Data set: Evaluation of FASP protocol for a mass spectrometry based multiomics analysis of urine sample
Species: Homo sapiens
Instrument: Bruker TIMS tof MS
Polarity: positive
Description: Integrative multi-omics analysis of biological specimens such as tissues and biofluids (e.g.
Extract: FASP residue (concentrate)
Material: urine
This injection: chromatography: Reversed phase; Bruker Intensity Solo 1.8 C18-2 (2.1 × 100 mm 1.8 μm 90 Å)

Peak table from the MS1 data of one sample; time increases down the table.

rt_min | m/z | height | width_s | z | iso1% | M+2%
6.83 | 285.123 | 2.3e3 | 16 | - | - | -
6.84 | 245.092 | 7.0e3 | 4 | 1 | 18 | -
6.84 | 285.084 | 5.3e3 | 4 | 1 | 12 | -
6.84 | 203.081 | 4.5e3 | 4 | 1 | 21 | -
6.84 | 192.065 | 4.4e3 | 6 | - | - | -
6.84 | 157.075 | 4.2e3 | 5 | 1 | 15 | -
6.84 | 217.096 | 3.3e3 | 4 | - | - | -
6.84 | 175.086 | 2.6e3 | 4 | - | - | -
6.84 | 378.168 | 2.6e3 | 6 | - | - | -
6.85 | 195.065 | 4.2e3 | 5 | - | - | -
6.85 | 360.190 | 4.1e3 | 6 | 1 | 24 | -
6.85 | 229.064 | 2.3e3 | 6 | - | - | -
6.85 | 201.112 | 2.2e3 | 4 | - | - | -
6.85 | 269.148 | 2.1e3 | 5 | - | - | -
6.86 | 244.096 | 8.2e3 | 5 | - | - | -
6.86 | 221.092 | 4.7e3 | 6 | - | - | -
6.86 | 215.175 | 3.0e3 | 6 | - | - | -
6.86 | 401.141 | 2.3e3 | 10 | - | - | -
6.87 | 637.331 | 1.1e4 | 4 | 1 | 34 | 9
6.87 | 223.143 | 4.4e3 | 5 | - | - | -
6.87 | 399.259 | 3.8e3 | 5 | - | - | -
6.87 | 100.075 | 3.6e3 | 6 | - | - | -
6.88 | 428.208 | 3.8e3 | 6 | 1 | 30 | -
6.88 | 470.219 | 3.4e3 | 5 | 1 | 33 | -
6.88 | 310.164 | 2.4e3 | 5 | - | - | -
6.88 | 901.440 | 2.2e3 | 3 | 1 | 62 | -
6.89 | 416.211 | 7.1e3 | 6 | - | - | -
6.89 | 491.804 | 4.2e3 | 5 | 2 | 57 | -
6.89 | 324.179 | 3.9e3 | 5 | 1 | 27 | -
6.89 | 446.219 | 2.6e3 | 5 | - | - | -
6.89 | 284.091 | 2.4e3 | 10 | 2 | 50 | -
6.90 | 734.329 | 2.4e3 | 5 | 1 | 45 | 21
6.91 | 583.146 | 3.1e3 | 9 | 1 | 34 | 36
6.91 | 249.112 | 2.8e3 | 9 | - | - | -
6.92 | 137.078 | 7.7e3 | 9 | 1 | 8 | -
6.92 | 268.125 | 3.0e3 | 9 | - | - | -
6.92 | 322.130 | 2.9e3 | 5 | 1 | 19 | -
6.93 | 433.235 | 6.4e3 | 5 | 1 | 24 | 10
6.93 | 41.039 | 5.0e3 | 8 | - | - | -
6.93 | 831.284 | 3.6e3 | 8 | 1 | 51 | 16
